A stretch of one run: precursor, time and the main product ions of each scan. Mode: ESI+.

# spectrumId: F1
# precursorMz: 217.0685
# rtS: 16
mass;intensity
72.082;7
93.059;6
121.053;16
122.059;17
138.054;23
152.036;5
202.017;5
203.024;100
204.027;7

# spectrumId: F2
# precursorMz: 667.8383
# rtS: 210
mass;intensity
70.066;7
155.080;5
171.112;5
185.165;20
199.107;22
213.159;26
227.101;36
228.105;4
243.134;15
261.143;11
314.209;8
328.153;7
340.187;6
357.216;8
358.198;100
359.201;11
441.235;8
459.246;20
622.031;9
653.388;7

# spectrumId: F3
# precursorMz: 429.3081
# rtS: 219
mass;intensity
86.098;66
120.084;6
132.097;7
157.134;100
158.137;9
180.101;48
185.128;34
199.179;6
227.177;5
241.111;5
245.186;19
276.124;5
300.124;5
303.115;5
324.103;7
371.658;9
427.210;5

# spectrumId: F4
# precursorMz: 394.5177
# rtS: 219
mass;intensity
86.097;37
120.081;100
121.084;12
133.086;4
180.101;10
181.103;5
199.179;12
233.164;11
279.171;11

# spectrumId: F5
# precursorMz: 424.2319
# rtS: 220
mass;intensity
84.082;4
120.080;16
129.103;12
130.063;6
147.042;8
149.012;4
159.091;7
180.101;100
181.104;8
187.089;5
226.115;7
229.157;6
391.198;5

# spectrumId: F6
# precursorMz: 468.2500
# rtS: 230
mass;intensity
126.024;5
271.143;6
285.160;27
343.167;17
344.173;100
345.175;22
465.281;4
468.247;10

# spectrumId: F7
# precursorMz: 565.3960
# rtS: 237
mass;intensity
86.098;11
126.022;6
132.099;6
143.117;7
145.058;6
146.061;8
173.122;5
175.121;5
189.122;10
201.122;8
215.136;5
276.159;7
287.140;8
288.143;7
516.188;6
518.229;8
536.239;7
565.397;100

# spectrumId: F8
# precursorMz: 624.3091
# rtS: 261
mass;intensity
477.990;4
540.007;11
558.016;4
622.029;100

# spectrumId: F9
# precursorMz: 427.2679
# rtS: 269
mass;intensity
109.100;5
137.058;8
145.100;7
147.117;7
227.184;10
353.243;6
371.253;8
425.251;6
427.268;100

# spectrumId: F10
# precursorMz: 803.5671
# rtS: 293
mass;intensity
137.059;16
167.071;10
177.058;5
193.083;5
209.081;14
235.096;5
323.236;9
341.250;100
342.250;21
354.243;6
355.262;10
356.266;8
359.260;35
360.263;7
371.259;8
373.274;6
377.270;4
387.140;7
417.155;31
418.156;5

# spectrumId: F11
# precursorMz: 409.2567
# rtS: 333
mass;intensity
211.145;6
337.205;4
406.302;5
409.257;100

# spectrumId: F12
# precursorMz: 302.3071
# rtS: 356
mass;intensity
106.087;7
190.956;4
284.295;12
302.305;100

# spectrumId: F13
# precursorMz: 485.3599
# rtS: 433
mass;intensity
155.009;6
200.139;5
285.173;7
303.187;9
321.199;5
483.319;5
485.359;100

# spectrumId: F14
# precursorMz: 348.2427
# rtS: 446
mass;intensity
93.020;4
112.027;9
121.100;6
131.001;21
135.116;5
149.013;29
167.022;11
223.048;17
230.137;5
293.178;24
311.189;100
312.193;21
329.200;70
330.204;11

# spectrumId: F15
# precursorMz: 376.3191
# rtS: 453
mass;intensity
95.086;9
112.028;13
119.086;6
131.001;33
147.116;5
149.012;31
167.023;15
223.051;6
319.194;16
320.197;4
337.205;100
338.212;16
355.215;16
376.318;4

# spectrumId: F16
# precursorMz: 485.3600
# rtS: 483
mass;intensity
321.276;54
322.280;13
483.343;3
485.359;100

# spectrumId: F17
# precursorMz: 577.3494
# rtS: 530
mass;intensity
577.351;100

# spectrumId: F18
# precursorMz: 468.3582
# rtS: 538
mass;intensity
186.066;13
305.281;13
468.359;100

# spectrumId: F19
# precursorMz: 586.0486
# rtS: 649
mass;intensity
393.972;9
413.983;7
455.990;15
475.993;19
494.011;7
540.005;5
558.018;100
559.013;14
586.047;44

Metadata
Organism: Mus musculus
MS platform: impact
Study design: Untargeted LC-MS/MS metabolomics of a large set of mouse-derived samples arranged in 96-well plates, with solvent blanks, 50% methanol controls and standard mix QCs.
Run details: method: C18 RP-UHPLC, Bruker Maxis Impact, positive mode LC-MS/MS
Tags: GNPS, Metabolomics, mus musculus
